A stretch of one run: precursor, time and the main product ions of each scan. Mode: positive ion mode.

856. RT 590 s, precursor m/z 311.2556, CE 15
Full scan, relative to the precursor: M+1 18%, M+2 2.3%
121.100; 41
173.053; 25
190.782; 63
229.128; 39
241.113; 24
254.108; 54
268.092; 34
268.264; 27
270.972; 20
311.256; 100

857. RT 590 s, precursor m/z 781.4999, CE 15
89.060; 24
133.086; 17
145.122; 14
215.146; 15
388.234; 28
534.325; 28
544.832; 17
553.349; 19
694.761; 15
722.774; 18
727.243; 21
735.661; 24
736.062; 19
742.473; 18
745.056; 14
753.257; 18
753.279; 16
753.476; 28
753.966; 13
756.879; 29
761.475; 16
763.617; 14
779.740; 14
781.493; 100
781.511; 48

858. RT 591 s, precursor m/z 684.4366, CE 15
89.060; 100
133.085; 53
315.179; 76
341.017; 83
342.018; 90
355.071; 96
359.205; 47
373.217; 54
417.248; 65
429.088; 56
560.347; 53
577.354; 53
579.345; 50
606.625; 57
617.197; 54
640.401; 47
651.006; 47
653.393; 72
658.419; 48
661.251; 46
664.602; 57
665.400; 46
671.216; 50
673.132; 50
676.417; 69
677.283; 58
680.411; 49
682.402; 63

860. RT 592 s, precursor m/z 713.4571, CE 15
89.060; 73
133.086; 31
177.111; 23
329.194; 19
403.231; 17
417.247; 33
431.257; 20
476.281; 28
489.308; 20
600.372; 17
605.379; 24
607.327; 18
608.377; 20
609.182; 22
616.847; 22
644.591; 26
654.392; 18
663.272; 21
676.907; 25
677.246; 23
679.587; 18
683.426; 19
693.144; 34
698.410; 21
700.810; 18
705.270; 27
713.447; 100

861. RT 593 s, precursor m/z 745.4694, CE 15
89.060; 34
133.085; 22
177.110; 11
199.095; 12
213.111; 13
374.229; 12
469.292; 15
593.337; 12
622.382; 11
661.404; 15
674.263; 11
686.581; 13
697.785; 12
704.241; 13
715.627; 12
724.055; 11
727.207; 26
735.319; 14
736.706; 12
737.459; 12
739.792; 14
743.471; 15
745.470; 100

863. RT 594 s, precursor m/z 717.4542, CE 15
89.059; 54
133.086; 46
199.094; 31
373.216; 27
403.231; 22
461.778; 27
512.336; 38
565.320; 20
602.872; 28
649.737; 27
651.402; 34
653.834; 23
655.237; 21
662.615; 20
665.403; 43
674.516; 21
687.763; 26
688.426; 36
695.429; 42
699.433; 29
702.441; 28
705.274; 25
707.233; 24
707.592; 37
717.456; 100

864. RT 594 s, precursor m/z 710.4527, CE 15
89.060; 70
145.123; 41
533.333; 45
549.332; 40
592.122; 31
635.404; 33
667.433; 33
677.420; 38
677.633; 33
680.098; 68
680.423; 100
681.412; 39
683.427; 49
686.150; 41
687.760; 55
690.673; 39
694.837; 34
697.443; 69
710.463; 46

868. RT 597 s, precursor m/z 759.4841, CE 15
89.060; 83
133.087; 60
177.110; 58
191.125; 52
431.253; 55
595.212; 54
597.097; 53
614.372; 54
660.663; 46
666.079; 75
699.194; 48
707.278; 64
707.724; 50
710.005; 62
712.954; 50
718.431; 48
726.849; 100
727.257; 47
731.283; 47
731.453; 48
734.600; 58
743.465; 46
747.271; 47

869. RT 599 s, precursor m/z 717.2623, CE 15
89.059; 100
133.084; 71
452.277; 41
519.318; 57
534.315; 42
554.005; 34
588.362; 42
592.855; 35
660.673; 33
663.200; 50
667.438; 42
668.176; 47
670.422; 46
679.430; 40
680.431; 38
682.707; 43
690.108; 60
690.272; 56
691.811; 60
695.154; 35
695.435; 50
705.419; 34
713.568; 33
715.447; 51
717.257; 37
717.269; 82

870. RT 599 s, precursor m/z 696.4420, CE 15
89.059; 100
133.086; 53
199.093; 77
213.108; 54
411.247; 35
431.264; 50
504.802; 35
557.336; 40
577.350; 45
589.353; 42
593.377; 42
623.393; 45
625.378; 35
628.423; 34
641.219; 49
642.545; 34
643.888; 38
645.116; 71
649.484; 34
658.413; 62
665.410; 72
667.573; 42
672.563; 47
674.438; 38
683.595; 37
685.312; 39
685.588; 33
687.046; 33
694.936; 43

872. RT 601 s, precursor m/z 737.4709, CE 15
89.060; 100
145.123; 43
519.322; 48
546.720; 50
554.023; 39
584.363; 44
624.389; 43
658.410; 44
664.419; 63
668.760; 49
695.098; 44
698.434; 45
699.924; 58
701.701; 44
709.599; 46
709.943; 46
710.094; 68
714.107; 40
717.270; 41
719.945; 47
721.320; 53
722.273; 47
723.963; 56
725.453; 43
726.587; 45
728.442; 39
729.610; 39
737.460; 63
737.473; 75

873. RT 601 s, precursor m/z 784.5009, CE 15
431.256; 54
455.938; 38
651.993; 42
684.431; 64
709.440; 50
718.241; 54
724.612; 36
732.685; 71
740.333; 42
747.071; 40
750.458; 54
753.259; 70
753.830; 39
755.760; 85
755.799; 40
756.145; 37
756.458; 60
757.905; 44
759.130; 44
770.082; 46
771.278; 70
771.477; 36
774.088; 42
774.270; 45
782.564; 40
782.989; 62
784.503; 100

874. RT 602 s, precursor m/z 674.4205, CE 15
89.060; 14
209.141; 12
411.241; 11
435.260; 15
461.278; 14
475.287; 26
505.295; 36
517.141; 16
517.499; 15
520.319; 13
545.334; 12
577.355; 12
591.371; 15
606.884; 12
640.830; 14
651.896; 13
652.150; 13
657.410; 16
658.424; 14
660.020; 12
660.910; 17
663.574; 15
665.581; 13
665.920; 16
667.402; 13
671.412; 14
674.411; 100
674.429; 31

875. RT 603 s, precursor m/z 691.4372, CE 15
89.060; 28
133.086; 19
315.179; 15
343.191; 15
359.206; 13
373.219; 15
496.896; 17
510.981; 20
558.604; 16
588.015; 13
588.361; 13
619.390; 17
646.401; 14
651.387; 32
660.425; 14
665.406; 20
678.034; 21
679.812; 22
684.415; 16
684.711; 24
689.914; 13
689.925; 17
691.427; 100
691.443; 57

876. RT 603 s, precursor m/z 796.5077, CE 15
103.076; 11
133.086; 9
422.258; 8
491.301; 11
549.333; 19
617.370; 7
700.301; 10
701.032; 11
723.119; 7
738.942; 8
758.876; 20
762.459; 8
764.870; 16
767.692; 12
768.476; 7
769.214; 8
770.322; 8
770.479; 10
782.501; 8
792.980; 8
796.506; 100

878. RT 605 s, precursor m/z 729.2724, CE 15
89.060; 35
359.207; 28
431.265; 27
461.271; 32
557.280; 25
635.899; 33
673.855; 30
676.224; 24
679.419; 35
692.419; 25
697.431; 74
698.084; 31
699.765; 33
701.040; 35
703.826; 24
706.736; 25
709.961; 24
710.292; 32
718.438; 29
718.458; 31
719.432; 40
727.460; 32
727.723; 65
729.280; 100

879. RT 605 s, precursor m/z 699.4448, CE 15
89.061; 21
213.110; 15
430.248; 17
555.974; 14
571.346; 14
622.388; 29
641.574; 16
643.403; 14
658.743; 18
659.695; 16
662.826; 14
663.416; 14
663.689; 21
664.271; 15
666.403; 17
670.647; 16
672.768; 14
676.553; 18
690.098; 23
690.109; 15
697.438; 14
697.709; 14
697.934; 20
699.444; 100

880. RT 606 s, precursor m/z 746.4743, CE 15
89.060; 10
177.112; 11
366.222; 11
394.741; 10
458.025; 13
497.296; 14
568.020; 11
592.861; 11
599.878; 12
649.817; 13
687.918; 12
692.028; 11
692.649; 11
697.430; 11
709.448; 23
714.008; 14
714.784; 10
718.459; 14
720.431; 13
722.442; 12
722.690; 10
728.912; 12
734.121; 12
742.450; 15
742.755; 11
746.466; 100

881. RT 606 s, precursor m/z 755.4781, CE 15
89.060; 19
133.085; 16
526.315; 9
585.369; 14
665.413; 11
673.259; 10
697.594; 13
699.229; 9
699.604; 11
709.432; 10
712.957; 10
716.208; 10
720.854; 16
721.850; 10
723.954; 12
725.941; 10
727.972; 11
732.737; 15
741.867; 10
744.651; 11
745.796; 9
746.293; 12
747.455; 9
749.250; 9
750.621; 11
751.897; 9
753.955; 11
755.471; 100

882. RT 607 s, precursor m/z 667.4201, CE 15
89.060; 64
129.092; 30
133.085; 21
311.864; 25
345.188; 22
359.208; 28
416.255; 23
417.245; 30
438.766; 21
476.292; 22
496.700; 33
503.980; 47
515.308; 22
533.333; 27
545.327; 22
551.341; 20
568.015; 21
580.964; 20
595.218; 20
599.722; 24
613.560; 27
621.193; 30
621.383; 29
621.882; 24
624.395; 36
627.265; 21
633.119; 26
637.377; 22
644.970; 26
647.548; 23
651.399; 22
657.115; 26
667.416; 100

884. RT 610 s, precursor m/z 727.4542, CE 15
89.061; 16
417.244; 9
460.293; 7
461.027; 8
557.353; 7
619.909; 6
635.398; 9
685.086; 7
685.283; 12
686.425; 6
696.637; 13
697.435; 11
699.927; 13
703.855; 9
704.990; 7
712.439; 7
712.650; 7
712.823; 7
713.539; 6
715.437; 11
716.948; 6
717.280; 7
727.447; 100

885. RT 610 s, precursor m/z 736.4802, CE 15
89.060; 100
133.088; 40
145.122; 38
417.239; 36
433.258; 41
520.323; 43
533.334; 40
567.140; 38
591.369; 36
595.363; 37
637.375; 50
680.278; 53
690.431; 38
701.031; 46
701.443; 35
703.442; 38
704.044; 39
704.599; 70
707.109; 40
707.277; 94
709.105; 35
709.443; 76
709.617; 90
721.256; 36
724.113; 48
724.456; 78
726.890; 43
727.450; 40

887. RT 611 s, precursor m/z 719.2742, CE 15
89.060; 100
417.245; 40
505.299; 39
525.830; 39
549.085; 54
573.028; 49
596.553; 39
651.153; 65
677.764; 41
680.427; 63
683.865; 44
689.231; 44
690.229; 52
690.266; 76
691.015; 44
691.626; 40
696.860; 39
703.228; 61
712.852; 42
713.456; 49
716.836; 41
717.441; 68
717.452; 92
717.727; 40
719.268; 75
719.285; 87

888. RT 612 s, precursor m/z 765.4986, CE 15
89.059; 84
301.162; 39
413.247; 46
417.268; 37
597.163; 38
599.065; 47
642.236; 52
646.377; 37
653.413; 39
660.915; 43
675.413; 38
702.152; 36
709.782; 51
726.955; 100
727.219; 39
729.872; 52
730.060; 39
737.464; 42
739.287; 38
741.592; 42
761.589; 39
763.735; 50

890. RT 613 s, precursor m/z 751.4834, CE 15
89.057; 26
89.060; 44
101.060; 27
464.964; 30
519.320; 30
534.335; 28
585.858; 25
621.391; 27
669.978; 32
674.411; 27
675.057; 26
695.370; 33
697.695; 25
710.934; 31
713.451; 23
721.258; 33
722.974; 24
724.120; 73
725.597; 24
726.271; 38
731.794; 24
739.657; 25
741.124; 30
741.442; 36
742.459; 25
743.654; 24
744.401; 33
744.805; 35
749.648; 35
751.494; 100

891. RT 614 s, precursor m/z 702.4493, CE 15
89.061; 48
122.105; 16
177.115; 14
191.130; 13
199.091; 19
257.135; 17
342.223; 15
392.304; 19
415.263; 13
425.270; 16
437.926; 13
460.284; 16
481.294; 26
492.770; 13
519.325; 14
543.151; 20
544.669; 14
559.334; 20
563.342; 22
574.846; 17
578.361; 17
578.512; 19
591.704; 15
593.353; 16
609.407; 21
651.081; 15
658.192; 14
668.815; 13
674.025; 13
675.919; 15
683.671; 19
685.969; 14
691.241; 27
695.808; 19
696.425; 16
702.442; 100

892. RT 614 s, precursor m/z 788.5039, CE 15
89.059; 28
133.086; 33
307.180; 31
502.828; 21
533.328; 23
534.327; 23
542.350; 25
554.943; 30
578.365; 23
584.369; 28
607.042; 28
608.436; 30
649.418; 42
663.427; 21
688.191; 40
714.557; 36
726.206; 23
735.782; 24
738.443; 24
750.481; 35
750.670; 24
755.739; 38
762.611; 22
763.301; 28
779.711; 23
786.741; 32
788.505; 100

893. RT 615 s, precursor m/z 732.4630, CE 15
89.060; 35
133.088; 12
186.773; 12
194.121; 10
336.198; 10
377.890; 11
383.900; 10
417.249; 13
462.275; 15
488.096; 9
510.318; 10
519.310; 12
535.314; 12
621.929; 16
631.365; 10
651.431; 9
689.071; 9
692.913; 9
694.441; 10
696.764; 12
700.434; 10
702.937; 12
707.446; 20
716.966; 9
725.714; 9
727.964; 16
732.468; 100

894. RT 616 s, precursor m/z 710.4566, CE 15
87.045; 45
89.059; 100
199.095; 36
381.234; 41
388.991; 61
410.258; 42
534.336; 73
561.093; 37
563.336; 41
570.106; 39
592.360; 44
611.374; 36
623.407; 39
628.185; 37
629.802; 46
659.999; 44
669.561; 39
679.415; 47
682.429; 36
694.428; 40
695.171; 35
697.628; 35
701.791; 36
703.637; 34
710.466; 82

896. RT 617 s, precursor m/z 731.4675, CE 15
89.060; 69
147.104; 24
213.108; 25
365.051; 24
373.217; 28
385.663; 25
456.277; 29
548.138; 29
563.684; 25
604.974; 30
607.380; 25
651.390; 39
661.167; 28
685.929; 28
692.438; 36
693.435; 24
706.949; 24
721.669; 34
725.486; 25
726.448; 25
729.772; 24
729.846; 36
729.926; 46
731.472; 100

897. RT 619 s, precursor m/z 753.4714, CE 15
89.060; 16
133.087; 13
510.325; 7
571.370; 8
620.399; 10
625.012; 9
626.062; 9
644.820; 11
649.405; 8
679.432; 8
689.415; 8
694.770; 14
697.090; 7
710.769; 7
716.954; 11
720.852; 9
724.453; 15
724.788; 10
725.466; 9
726.444; 8
728.016; 9
730.458; 12
731.890; 8
745.468; 10
753.462; 100
753.481; 87

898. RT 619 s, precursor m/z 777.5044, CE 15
89.060; 73
301.161; 45
332.060; 42
429.015; 42
464.538; 44
523.817; 81
530.821; 40
587.168; 40
657.907; 60
674.037; 59
690.430; 48
690.708; 40
696.947; 100
713.773; 39
728.452; 42
732.451; 40
732.666; 39
734.470; 55
741.669; 43
744.532; 40
745.460; 44
748.443; 49
751.294; 50
751.804; 63
755.725; 41
765.476; 49
775.983; 50
777.509; 44

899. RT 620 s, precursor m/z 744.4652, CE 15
89.059; 11
133.086; 9
145.123; 10
373.223; 9
609.613; 10
625.772; 8
642.375; 7
674.224; 11
676.551; 8
693.079; 7
694.652; 7
699.415; 8
701.860; 9
704.948; 8
710.429; 9
712.244; 12
712.648; 11
714.949; 13
715.042; 8
716.615; 12
716.950; 13
717.443; 8
719.770; 13
724.212; 9
730.058; 8
732.662; 9
744.463; 100

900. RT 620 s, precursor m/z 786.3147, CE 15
89.061; 34
133.086; 37
392.900; 35
431.266; 37
518.993; 38
552.008; 33
566.542; 37
567.356; 34
584.361; 35
607.869; 34
678.937; 33
680.086; 48
705.089; 36
722.433; 43
726.628; 44
730.269; 33
730.965; 46
734.284; 46
750.268; 39
752.871; 100
753.078; 57
758.461; 46
763.433; 36
773.286; 37
781.885; 36
784.687; 65

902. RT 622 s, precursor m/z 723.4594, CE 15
89.060; 21
404.219; 6
416.258; 9
432.775; 8
445.275; 7
469.489; 8
547.349; 7
590.352; 8
606.389; 6
614.036; 7
615.078; 6
665.448; 9
678.595; 7
683.415; 6
683.685; 7
694.609; 8
697.190; 6
699.436; 6
701.155; 10
701.441; 12
701.494; 8
701.970; 8
705.446; 7
708.453; 12
709.787; 6
711.848; 6
711.991; 7
713.644; 6
717.118; 8
717.452; 6
721.626; 8
723.457; 100

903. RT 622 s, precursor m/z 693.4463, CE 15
89.060; 58
133.088; 64
365.728; 68
372.231; 57
409.249; 53
411.742; 58
483.551; 54
514.654; 61
541.835; 63
568.348; 55
593.693; 54
608.377; 59
628.398; 65
631.778; 58
638.717; 56
650.727; 59
653.736; 64
660.010; 64
663.077; 53
665.595; 67
665.737; 81
665.998; 52
670.248; 56
674.425; 70
675.962; 76
679.404; 56
680.424; 70
681.411; 97
683.253; 61
685.095; 91
685.271; 100
685.587; 56
691.638; 54
693.444; 71

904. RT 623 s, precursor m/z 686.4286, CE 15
89.061; 58
133.085; 73
357.876; 30
450.527; 37
463.290; 23
554.849; 26
585.381; 24
639.399; 24
651.633; 30
656.419; 25
659.971; 23
660.577; 27
661.392; 35
665.403; 40
665.654; 26
668.023; 27
672.438; 28
673.164; 32
673.552; 30
676.073; 23
676.092; 26
677.436; 24
678.094; 23
680.285; 41
680.760; 27
683.095; 27
684.762; 33
686.426; 100

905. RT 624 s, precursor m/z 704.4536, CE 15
89.059; 98
133.086; 54
191.129; 57
468.526; 41
500.341; 70
501.111; 79
510.850; 55
515.800; 44
519.312; 50
519.569; 44
532.673; 41
533.331; 42
538.076; 45
581.705; 40
608.370; 53
619.392; 48
633.046; 46
657.173; 47
674.764; 85
675.696; 46
677.138; 64
680.283; 73
682.584; 83
690.833; 43
694.931; 100

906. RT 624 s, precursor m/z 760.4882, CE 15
89.060; 67
133.088; 39
373.220; 35
453.296; 29
491.296; 32
529.304; 29
554.100; 32
569.002; 32
569.855; 33
586.626; 41
598.033; 38
599.626; 38
671.914; 28
686.809; 28
702.375; 37
712.234; 28
719.769; 29
719.952; 32
722.015; 39
726.846; 29
730.069; 30
733.624; 64
736.289; 28
740.790; 29
747.062; 30
747.270; 37
748.058; 28
751.260; 38
758.293; 31
758.675; 31
760.482; 100

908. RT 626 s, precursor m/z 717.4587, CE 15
89.060; 84
213.108; 42
445.873; 37
504.982; 35
527.586; 43
547.340; 45
580.343; 36
586.868; 34
604.034; 38
619.370; 35
627.982; 46
651.399; 36
654.901; 34
657.828; 58
657.901; 33
678.422; 38
682.432; 100
685.423; 44
685.628; 42
686.025; 45
686.228; 50
694.429; 40
695.229; 46
706.240; 48
707.062; 60
707.243; 43
707.440; 33
715.036; 52
715.507; 36

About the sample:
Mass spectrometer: Waters SYNAPT G2-S
